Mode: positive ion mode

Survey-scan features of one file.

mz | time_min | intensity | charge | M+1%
352.337 | 17.39 | 6.4e1 | - | -
560.480 | 17.39 | 5.0e1 | - | -
508.449 | 17.39 | 4.1e1 | - | -
720.671 | 17.39 | 3.7e1 | 1 | 44
719.665 | 17.39 | 3.3e1 | - | -
778.507 | 17.39 | 3.0e1 | - | -
505.416 | 17.39 | 2.3e1 | - | -
484.452 | 17.39 | 1.9e1 | - | -
565.504 | 17.40 | 5.4e1 | - | -
704.634 | 17.40 | 5.2e1 | - | -
586.493 | 17.40 | 5.0e1 | - | -
643.532 | 17.40 | 3.3e1 | - | -
758.680 | 17.40 | 2.4e1 | - | -
468.427 | 17.40 | 2.0e1 | - | -
662.605 | 17.41 | 7.9e1 | - | -
652.612 | 17.41 | 7.7e1 | - | -
630.532 | 17.41 | 7.0e1 | - | -
637.593 | 17.41 | 5.4e1 | - | -
601.502 | 17.41 | 4.5e1 | - | -
510.461 | 17.41 | 4.3e1 | - | -
625.585 | 17.41 | 4.2e1 | - | -
504.409 | 17.41 | 1.7e1 | - | -
478.409 | 17.41 | 1.5e1 | - | -
674.601 | 17.42 | 6.3e1 | 1 | 53
611.581 | 17.42 | 4.2e1 | - | -
718.654 | 17.42 | 3.9e1 | - | -
645.579 | 17.42 | 3.3e1 | - | -
480.409 | 17.42 | 2.3e1 | - | -
807.513 | 17.43 | 7.1e1 | - | -
338.323 | 17.43 | 6.0e1 | - | -
788.418 | 17.43 | 5.2e1 | - | -
1222.639 | 17.43 | 4.6e1 | - | -
657.558 | 17.43 | 3.3e1 | - | -
182.187 | 17.43 | 3.3e1 | - | -
518.427 | 17.43 | 2.7e1 | - | -
326.331 | 17.43 | 2.6e1 | - | -
700.485 | 17.43 | 2.6e1 | - | -
509.453 | 17.43 | 2.5e1 | - | -
972.418 | 17.43 | 1.9e1 | - | -
820.521 | 17.44 | 8.0e1 | - | -
1022.546 | 17.44 | 7.8e1 | 1 | 44
862.532 | 17.44 | 7.6e1 | - | -
623.582 | 17.44 | 7.0e1 | - | -
787.387 | 17.44 | 6.8e1 | - | -
905.445 | 17.44 | 6.2e1 | - | -
1001.401 | 17.44 | 6.2e1 | - | -
839.392 | 17.44 | 5.7e1 | - | -
815.426 | 17.44 | 4.7e1 | - | -
759.328 | 17.44 | 4.4e1 | - | -
1002.379 | 17.44 | 3.7e1 | - | -
708.346 | 17.44 | 3.6e1 | - | -
526.502 | 17.44 | 3.6e1 | - | -
599.491 | 17.44 | 3.3e1 | - | -
1069.376 | 17.44 | 3.1e1 | - | -
906.460 | 17.44 | 2.6e1 | - | -
573.482 | 17.44 | 2.5e1 | - | -
717.634 | 17.44 | 2.0e1 | - | -
882.436 | 17.44 | 1.9e1 | - | -
676.618 | 17.45 | 7.2e1 | - | -
933.417 | 17.45 | 6.1e1 | - | -
843.454 | 17.45 | 5.0e1 | - | -
551.484 | 17.45 | 4.3e1 | - | -
546.462 | 17.45 | 3.9e1 | - | -
609.568 | 17.45 | 6.2e1 | - | -
581.542 | 17.45 | 4.9e1 | - | -
542.518 | 17.45 | 2.7e1 | - | -
616.523 | 17.46 | 7.7e1 | - | -
823.470 | 17.46 | 6.5e1 | - | -
538.493 | 17.46 | 6.5e1 | - | -
565.513 | 17.46 | 5.1e1 | - | -
597.561 | 17.46 | 5.0e1 | - | -
591.526 | 17.46 | 4.9e1 | - | -
669.569 | 17.46 | 2.7e1 | - | -
579.517 | 17.47 | 6.7e1 | - | -
584.582 | 17.47 | 3.0e1 | - | -
539.506 | 17.48 | 3.4e1 | - | -
521.454 | 17.48 | 2.3e1 | - | -
642.548 | 17.49 | 5.7e1 | - | -
704.650 | 17.49 | 5.6e1 | - | -
690.628 | 17.49 | 5.4e1 | - | -
633.567 | 17.49 | 4.9e1 | - | -
561.475 | 17.49 | 4.2e1 | - | -
490.402 | 17.49 | 1.8e1 | - | -
634.823 | 17.49 | 1.7e1 | - | -
743.629 | 17.49 | 1.6e1 | - | -
616.535 | 17.50 | 6.8e1 | - | -
666.604 | 17.50 | 6.1e1 | - | -
621.570 | 17.50 | 5.5e1 | - | -
338.327 | 17.50 | 4.9e1 | - | -
553.507 | 17.50 | 4.7e1 | - | -
569.547 | 17.50 | 3.4e1 | - | -
455.279 | 17.50 | 2.7e1 | - | -
494.431 | 17.50 | 2.6e1 | - | -
935.466 | 17.50 | 1.5e1 | - | -
624.587 | 17.50 | 7.9e1 | - | -
576.505 | 17.50 | 7.5e1 | - | -
554.525 | 17.50 | 7.4e1 | - | -
674.608 | 17.50 | 6.9e1 | - | -
562.497 | 17.50 | 6.4e1 | - | -
614.501 | 17.50 | 5.4e1 | - | -
273.156 | 17.50 | 5.2e1 | - | -
702.626 | 17.50 | 4.8e1 | - | -
631.536 | 17.50 | 4.5e1 | - | -
600.504 | 17.50 | 4.4e1 | - | -
586.483 | 17.50 | 4.3e1 | - | -
647.575 | 17.50 | 4.2e1 | - | -
532.444 | 17.50 | 3.9e1 | - | -
961.501 | 17.50 | 3.8e1 | - | -
545.444 | 17.50 | 2.6e1 | - | -
746.675 | 17.50 | 2.2e1 | - | -
124.090 | 17.50 | 1.6e1 | - | -
536.475 | 17.51 | 6.0e1 | - | -
686.596 | 17.51 | 5.4e1 | 1 | 45
567.520 | 17.51 | 5.4e1 | - | -
628.524 | 17.51 | 5.2e1 | - | -
589.509 | 17.51 | 4.8e1 | - | -
700.617 | 17.51 | 4.3e1 | - | -
689.624 | 17.51 | 4.2e1 | - | -
551.491 | 17.51 | 4.1e1 | - | -
547.449 | 17.51 | 3.3e1 | - | -
513.381 | 17.51 | 3.3e1 | - | -
146.982 | 17.51 | 2.6e1 | - | -
702.809 | 17.51 | 1.4e1 | - | -
638.603 | 17.52 | 8.0e1 | - | -
590.518 | 17.52 | 7.8e1 | - | -
538.500 | 17.52 | 7.6e1 | - | -
568.542 | 17.52 | 7.2e1 | - | -
692.640 | 17.52 | 6.4e1 | - | -
710.625 | 17.52 | 3.7e1 | - | -
508.456 | 17.52 | 3.4e1 | - | -
559.445 | 17.52 | 2.5e1 | - | -
499.467 | 17.52 | 1.4e1 | - | -
468.416 | 17.52 | 1.4e1 | - | -
593.533 | 17.53 | 6.3e1 | - | -
548.472 | 17.53 | 5.8e1 | 1 | 57
690.636 | 17.53 | 5.7e1 | - | -
706.644 | 17.53 | 5.5e1 | - | -
563.499 | 17.53 | 4.7e1 | - | -
684.580 | 17.53 | 4.0e1 | - | -
506.436 | 17.53 | 3.5e1 | - | -
728.636 | 17.53 | 3.4e1 | - | -
659.568 | 17.53 | 3.4e1 | - | -
229.132 | 17.53 | 3.3e1 | - | -
523.465 | 17.53 | 2.3e1 | - | -
651.469 | 17.53 | 2.2e1 | - | -
527.504 | 17.53 | 1.9e1 | - | -
662.601 | 17.54 | 7.9e1 | - | -
617.525 | 17.54 | 5.8e1 | - | -
688.614 | 17.54 | 5.6e1 | - | -
615.512 | 17.54 | 4.2e1 | - | -
572.477 | 17.54 | 4.2e1 | - | -
583.550 | 17.54 | 4.1e1 | - | -
585.475 | 17.54 | 3.3e1 | - | -
533.437 | 17.54 | 3.1e1 | - | -
496.460 | 17.54 | 3.1e1 | - | -
217.100 | 17.54 | 2.1e1 | - | -
534.454 | 17.55 | 4.5e1 | - | -
182.191 | 17.55 | 3.9e1 | - | -
670.573 | 17.55 | 3.4e1 | - | -
716.649 | 17.55 | 3.4e1 | - | -
569.537 | 17.55 | 3.2e1 | - | -
484.457 | 17.55 | 2.4e1 | - | -
514.491 | 17.55 | 2.4e1 | - | -
544.443 | 17.55 | 2.1e1 | - | -
672.588 | 17.56 | 6.3e1 | - | -
541.515 | 17.56 | 3.3e1 | - | -
535.476 | 17.56 | 3.1e1 | - | -
498.469 | 17.56 | 2.8e1 | - | -
509.458 | 17.56 | 2.2e1 | - | -
500.494 | 17.56 | 2.2e1 | - | -
468.424 | 17.56 | 1.5e1 | - | -
664.613 | 17.56 | 7.6e1 | - | -
676.620 | 17.56 | 6.7e1 | - | -
642.551 | 17.56 | 6.1e1 | - | -
619.547 | 17.56 | 5.7e1 | - | -
595.549 | 17.56 | 5.2e1 | - | -
609.571 | 17.56 | 5.1e1 | - | -
960.489 | 17.56 | 2.6e1 | - | -
1023.550 | 17.56 | 1.5e1 | - | -
704.633 | 17.57 | 6.8e1 | - | -
603.509 | 17.57 | 5.2e1 | - | -
524.487 | 17.57 | 5.0e1 | 1 | 51
512.481 | 17.57 | 3.8e1 | - | -
102.134 | 17.57 | 3.7e1 | - | -
631.527 | 17.57 | 3.6e1 | - | -
728.622 | 17.57 | 3.3e1 | - | -
612.493 | 17.57 | 2.8e1 | - | -
304.957 | 17.57 | 2.6e1 | - | -
822.465 | 17.58 | 5.3e1 | - | -
443.308 | 17.58 | 2.2e1 | - | -
605.522 | 17.59 | 5.8e1 | - | -
565.504 | 17.59 | 5.5e1 | - | -
574.479 | 17.59 | 4.3e1 | - | -
555.524 | 17.60 | 3.0e1 | - | -
326.870 | 17.60 | 3.0e1 | - | -
692.627 | 17.61 | 5.7e1 | - | -
129.992 | 17.61 | 5.2e1 | - | -
508.445 | 17.61 | 3.2e1 | - | -
626.611 | 17.61 | 2.3e1 | - | -
197.973 | 17.61 | 2.0e1 | - | -
105.959 | 17.61 | 4.4e1 | - | -
536.486 | 17.61 | 4.3e1 | - | -
273.159 | 17.61 | 4.3e1 | - | -
551.492 | 17.61 | 3.8e1 | - | -
655.540 | 17.61 | 3.0e1 | - | -
535.459 | 17.61 | 2.6e1 | - | -
525.481 | 17.61 | 2.1e1 | - | -
486.233 | 17.61 | 1.6e1 | - | -
145.985 | 17.61 | 1.6e1 | - | -
624.588 | 17.62 | 6.4e1 | 1 | 46
619.540 | 17.62 | 3.8e1 | - | -
959.468 | 17.62 | 3.6e1 | - | -
612.471 | 17.62 | 3.4e1 | - | -
673.583 | 17.62 | 2.8e1 | - | -
518.427 | 17.62 | 1.8e1 | - | -
618.546 | 17.63 | 6.8e1 | - | -
469.902 | 17.63 | 6.7e1 | - | -
639.490 | 17.63 | 2.5e1 | - | -
722.362 | 17.63 | 2.5e1 | - | -
530.424 | 17.63 | 1.9e1 | - | -
294.925 | 17.63 | 1.8e1 | - | -
636.595 | 17.64 | 7.0e1 | - | -
587.481 | 17.64 | 3.2e1 | - | -
431.895 | 17.64 | 2.5e1 | - | -
664.598 | 17.65 | 7.7e1 | - | -
741.817 | 17.65 | 5.8e1 | - | -
623.573 | 17.65 | 3.6e1 | - | -
720.660 | 17.65 | 2.9e1 | - | -
552.503 | 17.66 | 6.2e1 | - | -
605.539 | 17.66 | 5.7e1 | - | -
530.801 | 17.66 | 3.1e1 | - | -
1346.578 | 17.66 | 2.8e1 | - | -
619.422 | 17.66 | 1.8e1 | - | -
1550.551 | 17.66 | 1.5e1 | - | -
938.690 | 17.67 | 5.6e1 | - | -
1021.571 | 17.67 | 4.9e1 | - | -
629.517 | 17.67 | 3.5e1 | - | -
1222.647 | 17.67 | 3.4e1 | - | -
1210.611 | 17.67 | 3.0e1 | - | -
632.566 | 17.67 | 7.4e1 | - | -
652.610 | 17.67 | 6.0e1 | - | -
579.517 | 17.67 | 4.7e1 | - | -
577.492 | 17.67 | 4.4e1 | - | -
647.569 | 17.67 | 3.4e1 | - | -
722.687 | 17.67 | 2.1e1 | - | -
1076.680 | 17.67 | 2.1e1 | - | -
621.403 | 17.68 | 6.0e1 | - | -
870.708 | 17.68 | 5.4e1 | - | -
537.881 | 17.68 | 5.4e1 | - | -
945.756 | 17.68 | 4.9e1 | - | -
506.436 | 17.68 | 2.6e1 | - | -
508.464 | 17.68 | 2.5e1 | - | -
1285.645 | 17.68 | 2.5e1 | - | -
773.749 | 17.68 | 2.5e1 | - | -
557.423 | 17.68 | 1.5e1 | - | -
1006.674 | 17.69 | 5.5e1 | - | -
565.514 | 17.69 | 3.6e1 | - | -
1217.658 | 17.69 | 2.8e1 | - | -
1043.724 | 17.69 | 2.1e1 | - | -
1110.694 | 17.70 | 7.0e1 | - | -
877.781 | 17.70 | 6.4e1 | - | -
609.414 | 17.70 | 5.0e1 | - | -
684.587 | 17.70 | 3.7e1 | - | -
1222.603 | 17.70 | 3.0e1 | - | -
1278.585 | 17.70 | 2.8e1 | - | -
1482.542 | 17.70 | 2.1e1 | - | -
690.615 | 17.71 | 5.9e1 | - | -
675.587 | 17.71 | 3.5e1 | - | -
670.565 | 17.71 | 3.3e1 | - | -
512.491 | 17.71 | 3.1e1 | - | -
542.512 | 17.71 | 2.4e1 | - | -
496.451 | 17.71 | 2.3e1 | - | -
1550.521 | 17.71 | 2.1e1 | - | -
632.560 | 17.72 | 7.4e1 | - | -
1110.703 | 17.72 | 5.6e1 | - | -
441.269 | 17.72 | 4.8e1 | - | -
621.562 | 17.72 | 4.7e1 | - | -
1081.728 | 17.72 | 4.1e1 | - | -
242.922 | 17.72 | 2.3e1 | - | -
738.635 | 17.72 | 1.8e1 | - | -
566.521 | 17.72 | 7.7e1 | - | -
741.812 | 17.72 | 7.3e1 | - | -
616.535 | 17.72 | 6.2e1 | - | -
631.537 | 17.72 | 5.1e1 | - | -
668.581 | 17.72 | 4.8e1 | - | -
1022.571 | 17.72 | 3.2e1 | - | -
657.557 | 17.72 | 3.2e1 | - | -
701.614 | 17.72 | 2.9e1 | - | -
1353.629 | 17.72 | 2.0e1 | - | -
954.660 | 17.72 | 2.0e1 | - | -
650.612 | 17.73 | 7.3e1 | - | -
673.836 | 17.73 | 6.0e1 | - | -
623.582 | 17.73 | 5.9e1 | - | -
809.806 | 17.73 | 5.7e1 | - | -
548.479 | 17.73 | 4.8e1 | - | -
1314.623 | 17.73 | 4.2e1 | - | -
563.487 | 17.73 | 3.7e1 | - | -
702.626 | 17.73 | 3.7e1 | - | -
1074.651 | 17.73 | 3.4e1 | - | -
571.446 | 17.73 | 3.3e1 | - | -
532.445 | 17.73 | 2.9e1 | - | -
689.615 | 17.73 | 2.8e1 | - | -
1346.553 | 17.73 | 2.4e1 | - | -
960.514 | 17.73 | 2.4e1 | - | -
521.452 | 17.73 | 2.3e1 | - | -
745.686 | 17.73 | 2.0e1 | - | -
922.445 | 17.73 | 1.8e1 | - | -
602.516 | 17.74 | 6.6e1 | - | -
674.606 | 17.74 | 6.2e1 | - | -
540.508 | 17.74 | 5.3e1 | - | -
672.587 | 17.74 | 4.6e1 | - | -
645.550 | 17.74 | 4.3e1 | - | -
581.537 | 17.74 | 4.1e1 | - | -
534.457 | 17.74 | 3.8e1 | - | -
537.476 | 17.74 | 2.8e1 | - | -
506.444 | 17.74 | 2.5e1 | - | -
431.906 | 17.74 | 2.3e1 | - | -
578.526 | 17.75 | 7.7e1 | - | -
610.572 | 17.75 | 7.1e1 | - | -
582.552 | 17.75 | 6.8e1 | - | -
630.543 | 17.75 | 6.4e1 | - | -
603.510 | 17.75 | 6.0e1 | - | -
870.720 | 17.75 | 5.0e1 | - | -
512.481 | 17.75 | 4.4e1 | - | -
522.465 | 17.75 | 4.1e1 | - | -
561.482 | 17.75 | 4.0e1 | - | -
525.474 | 17.75 | 3.0e1 | - | -
576.501 | 17.76 | 7.6e1 | - | -
642.551 | 17.76 | 4.1e1 | - | -
494.428 | 17.76 | 2.4e1 | - | -
909.736 | 17.76 | 1.8e1 | - | -
646.577 | 17.77 | 7.5e1 | - | -
591.517 | 17.77 | 6.1e1 | - | -
579.524 | 17.77 | 4.8e1 | - | -
536.478 | 17.77 | 4.6e1 | - | -
614.514 | 17.77 | 4.6e1 | - | -
612.516 | 17.77 | 2.9e1 | - | -
523.463 | 17.77 | 2.8e1 | - | -
559.457 | 17.77 | 2.5e1 | - | -
528.508 | 17.77 | 1.8e1 | - | -
660.586 | 17.78 | 6.5e1 | - | -
644.555 | 17.78 | 6.2e1 | - | -
692.635 | 17.78 | 5.5e1 | - | -
524.481 | 17.78 | 3.9e1 | - | -
589.512 | 17.78 | 3.9e1 | - | -
539.498 | 17.78 | 2.7e1 | - | -
584.574 | 17.78 | 2.3e1 | - | -
596.566 | 17.78 | 7.1e1 | - | -
552.511 | 17.78 | 7.0e1 | - | -
621.398 | 17.78 | 6.4e1 | - | -
617.540 | 17.78 | 5.1e1 | - | -
526.500 | 17.78 | 4.0e1 | - | -
626.520 | 17.78 | 3.4e1 | - | -
666.635 | 17.79 | 5.7e1 | - | -
413.238 | 17.79 | 3.5e1 | - | -
546.466 | 17.79 | 3.3e1 | - | -
689.628 | 17.80 | 3.1e1 | - | -
625.599 | 17.80 | 2.5e1 | - | -
312.876 | 17.82 | 5.6e1 | - | -
284.899 | 17.83 | 7.6e1 | - | -
102.513 | 17.83 | 6.3e1 | - | -
462.790 | 17.83 | 6.1e1 | - | -
449.242 | 17.83 | 5.0e1 | - | -
100.017 | 17.83 | 4.9e1 | - | -
158.003 | 17.83 | 6.3e1 | - | -
124.962 | 17.83 | 3.2e1 | - | -
108.968 | 17.83 | 2.9e1 | - | -
130.008 | 17.85 | 2.8e1 | - | -
358.793 | 17.86 | 4.1e1 | - | -
425.736 | 17.87 | 5.5e1 | - | -
475.685 | 17.87 | 1.9e1 | - | -
280.906 | 17.87 | 1.6e1 | - | -
112.967 | 17.88 | 5.2e1 | - | -
458.704 | 17.88 | 4.2e1 | - | -
446.689 | 17.88 | 2.9e1 | - | -
341.797 | 17.89 | 8.0e1 | 1 | 37
253.899 | 17.89 | 6.3e1 | - | -
125.969 | 17.89 | 2.4e1 | - | -
214.885 | 17.89 | 2.2e1 | - | -
374.772 | 17.89 | 2.1e1 | - | -
254.907 | 17.89 | 8.0e1 | - | -
131.933 | 17.89 | 6.4e1 | - | -
133.932 | 17.89 | 3.0e1 | - | -
212.876 | 17.89 | 2.3e1 | - | -
479.682 | 17.90 | 1.6e1 | - | -
145.930 | 17.92 | 2.7e1 | - | -
127.968 | 17.92 | 2.2e1 | - | -
151.957 | 17.92 | 1.4e1 | - | -
142.964 | 17.93 | 5.6e1 | - | -
163.993 | 17.93 | 2.3e1 | - | -
102.020 | 17.93 | 2.2e1 | - | -
112.964 | 17.94 | 5.9e1 | - | -
494.787 | 17.94 | 3.2e1 | - | -
110.524 | 17.94 | 3.0e1 | - | -
301.879 | 17.94 | 3.0e1 | - | -
169.975 | 17.94 | 6.2e1 | - | -
408.762 | 17.94 | 6.0e1 | - | -
453.756 | 17.94 | 5.9e1 | - | -
156.971 | 17.94 | 5.5e1 | - | -
148.469 | 17.94 | 1.5e1 | - | -
